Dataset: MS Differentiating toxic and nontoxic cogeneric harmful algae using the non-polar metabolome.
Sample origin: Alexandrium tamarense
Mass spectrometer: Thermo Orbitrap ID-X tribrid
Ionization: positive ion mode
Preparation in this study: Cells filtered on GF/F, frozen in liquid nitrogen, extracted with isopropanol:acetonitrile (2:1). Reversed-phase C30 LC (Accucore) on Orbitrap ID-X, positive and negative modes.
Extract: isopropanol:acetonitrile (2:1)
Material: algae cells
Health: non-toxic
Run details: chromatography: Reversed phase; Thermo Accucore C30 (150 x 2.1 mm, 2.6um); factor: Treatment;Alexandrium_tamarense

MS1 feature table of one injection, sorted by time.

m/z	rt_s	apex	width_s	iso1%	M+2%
336.228	53	4.5e5	4	-	-
244.191	53	4.1e5	3	-	-
275.139	54	7.3e5	3	17	-
347.149	54	6.7e5	4	-	-
343.259	55	3.6e6	3	18	-
171.149	55	6.7e5	4	-	-
384.296	55	6.0e5	3	-	-
367.269	55	5.0e5	3	-	-
257.128	55	1.2e6	3	16	-
396.238	55	1.1e6	5	23	-
237.149	55	1.1e6	4	13	-
376.233	55	5.4e5	4	23	-
348.326	56	6.4e5	4	28	-
550.387	56	4.5e5	4	52	-
404.264	56	4.5e5	10	-	-
484.348	56	6.3e5	4	53	-
600.411	56	4.6e5	4	-	-
560.306	56	4.0e5	8	-	-
950.662	57	1.0e6	4	52	19
528.374	57	7.3e5	4	46	-
432.259	57	6.9e5	4	22	-
451.165	57	6.2e5	3	17	-
994.688	57	5.7e5	4	61	-
462.335	57	5.4e5	4	49	-
818.584	57	3.1e6	4	41	10
774.558	57	2.7e6	4	54	11
730.531	57	2.5e6	4	40	8
862.610	57	2.2e6	4	55	13
906.636	57	1.7e6	4	46	15
531.280	57	1.0e6	3	29	-
442.337	57	1.0e6	3	16	-
506.361	57	7.0e5	4	51	-
1527.065	57	5.6e5	3	72	37
324.217	57	5.6e5	3	-	-
440.322	57	5.1e5	4	-	-
618.385	57	4.0e5	4	36	-
553.262	58	2.1e6	3	33	-
686.505	58	1.5e6	4	40	8
642.479	58	8.3e5	4	46	-
619.479	58	7.9e5	3	46	-
598.453	58	4.4e5	3	39	-
357.275	58	2.2e6	3	21	-
334.238	58	6.0e5	4	24	-
263.164	58	4.8e5	4	-	-
382.259	58	4.0e5	15	-	-
631.457	58	3.8e5	3	38	-
228.196	59	1.9e6	5	17	-
283.154	59	9.1e5	3	-	-
528.353	59	7.1e5	4	32	-
328.212	59	6.0e5	3	-	-
223.133	59	5.1e5	4	-	-
291.196	59	4.7e5	6	25	-
273.123	59	3.9e5	3	-	-
273.254	59	3.9e5	4	-	-
326.952	60	6.9e5	3	-	-
388.246	61	9.3e5	3	-	-
430.293	61	5.6e5	4	24	-
712.369	61	4.8e5	7	47	-
453.278	61	4.0e5	3	-	-
500.379	61	6.4e5	4	26	-
408.220	61	4.3e5	3	-	-
578.369	62	1.4e6	9	37	5
420.296	62	7.5e5	3	22	-
386.171	62	6.4e5	3	25	-
698.390	62	5.6e5	13	-	-
354.984	62	3.9e5	4	-	-
576.353	62	8.0e5	4	36	-
309.087	62	6.5e5	3	21	-
649.467	63	5.9e5	4	38	10
724.406	63	3.9e5	8	-	-
671.449	63	4.3e5	5	38	-
594.364	64	9.5e5	9	36	-
477.380	65	3.3e6	3	30	3
463.364	65	2.6e6	3	29	-
371.290	65	2.5e6	3	19	-
421.317	65	1.6e6	3	29	-
393.286	65	1.4e6	3	26	-
376.259	65	1.0e6	3	25	-
271.144	65	8.8e5	4	21	-
254.211	65	5.5e5	3	16	-
446.311	65	4.2e5	5	26	-
269.295	65	4.0e5	3	-	-
696.374	65	3.9e5	7	-	-
558.421	66	5.9e5	4	29	-
288.159	66	5.4e5	3	-	-
415.246	66	4.3e5	3	23	-
346.222	66	3.9e5	3	23	-
710.426	66	1.3e6	4	40	12
343.295	66	8.7e5	4	29	-
708.411	66	4.9e5	22	58	-
682.395	67	1.6e6	4	40	10
470.332	67	5.3e5	3	31	-
514.359	67	5.3e5	3	33	-
426.306	68	4.0e5	4	20	-
702.494	68	1.5e6	3	48	10
442.259	68	1.4e6	4	27	-
459.249	68	9.4e5	4	-	-
1069.716	68	8.4e5	4	71	20
488.301	68	7.6e5	3	31	-
486.266	68	6.5e5	4	30	-
1086.743	68	6.2e5	4	56	25
482.288	68	3.9e5	3	-	-
503.312	69	2.0e6	4	26	6
516.332	69	1.6e6	3	36	-
397.201	69	1.2e6	3	36	-
437.193	69	1.1e6	4	27	-
500.301	69	5.5e5	4	36	-
354.984	70	2.8e6	3	12	20
244.264	70	8.4e5	4	22	-
662.463	71	9.8e5	4	37	10
271.144	71	9.4e5	4	17	-
623.112	71	7.8e5	3	16	25
536.007	71	6.1e5	4	22	35
637.127	71	5.5e5	3	18	26
639.387	71	4.5e5	3	35	-
387.193	71	2.2e6	4	25	-
474.298	71	7.9e5	4	35	-
488.314	71	5.4e5	3	36	-
802.589	72	6.1e5	6	49	13
758.563	72	5.4e5	6	35	9
346.310	72	5.1e5	4	32	-
616.463	72	5.1e5	4	34	-
934.667	72	4.2e5	4	55	21
332.316	72	5.7e5	4	27	-
890.641	72	5.6e5	6	47	14
714.536	72	4.2e5	4	31	10
846.615	73	6.3e5	5	38	11
958.552	73	7.9e5	9	56	21
718.401	73	6.4e5	4	39	-
366.264	73	4.0e5	7	-	-
695.325	74	1.5e6	3	37	7
268.227	74	1.2e6	4	20	-
372.274	74	1.7e6	4	25	-
655.167	74	4.0e5	4	36	-
724.442	75	3.4e6	6	42	10
508.327	75	3.2e6	3	31	3
696.411	75	1.9e6	6	43	9
312.159	76	6.6e5	4	23	-
271.144	76	1.1e6	3	20	-
298.274	76	4.0e5	4	26	-
361.342	77	8.8e5	3	20	-
316.285	77	6.3e5	3	18	-
692.415	77	3.9e5	3	50	-
720.417	79	2.4e6	4	37	9
492.353	79	1.3e6	3	25	-
351.253	79	9.0e5	4	24	-
460.327	79	5.2e5	3	27	-
1086.743	79	4.7e5	4	69	27
1091.698	79	4.5e5	4	66	26
540.437	79	4.3e5	4	29	-
1069.716	79	1.4e6	4	57	20
675.359	79	8.5e5	3	35	-
1366.737	79	6.2e5	3	83	34
513.306	79	5.7e5	3	26	-
674.505	79	4.9e5	4	33	-
304.285	80	1.9e6	9	18	-
304.140	80	5.8e5	3	20	-
448.327	81	2.3e6	3	27	-
304.300	81	1.9e6	3	27	-
958.552	81	1.2e6	4	57	17
594.364	81	4.3e5	3	32	-
877.468	82	6.9e5	3	48	13
536.254	82	4.2e5	3	21	-
546.294	84	5.2e5	4	24	-
492.353	84	2.9e6	4	28	5
806.438	84	4.4e5	4	40	-
500.335	85	1.0e6	4	25	-
458.288	86	2.0e6	4	-	-
536.358	86	1.3e6	3	26	-
413.230	86	7.5e5	3	24	-
555.328	86	4.5e5	3	-	-
549.246	86	4.1e5	4	27	-
1043.555	86	3.6e6	3	64	23
257.190	86	2.3e6	3	22	2
493.280	86	2.2e6	3	30	4
511.290	86	2.0e6	3	31	-
1038.600	86	1.3e6	3	57	18
331.227	86	8.7e5	4	22	-
512.358	86	7.4e5	3	35	107
215.179	86	5.8e5	3	21	-
229.195	86	4.0e5	3	-	-
239.179	87	6.8e5	4	27	-
354.984	87	4.2e5	3	-	-
692.416	87	2.4e6	6	34	9
732.547	87	4.3e5	4	56	-
637.229	88	1.0e6	3	41	-
629.347	88	5.5e5	6	51	17
404.280	88	4.7e5	7	28	-
542.390	88	4.7e5	3	-	-
495.295	89	8.5e5	3	34	-
371.327	89	7.4e5	4	22	-
498.364	89	4.5e5	3	25	-
525.344	89	1.6e6	3	24	-
718.401	91	2.5e6	4	34	8
724.442	91	1.7e6	7	-	-
332.331	91	6.5e5	3	-	-
293.211	91	6.5e5	3	19	-
398.326	91	5.6e5	3	24	-
275.201	91	5.6e5	3	19	-
335.258	92	4.9e5	3	18	-
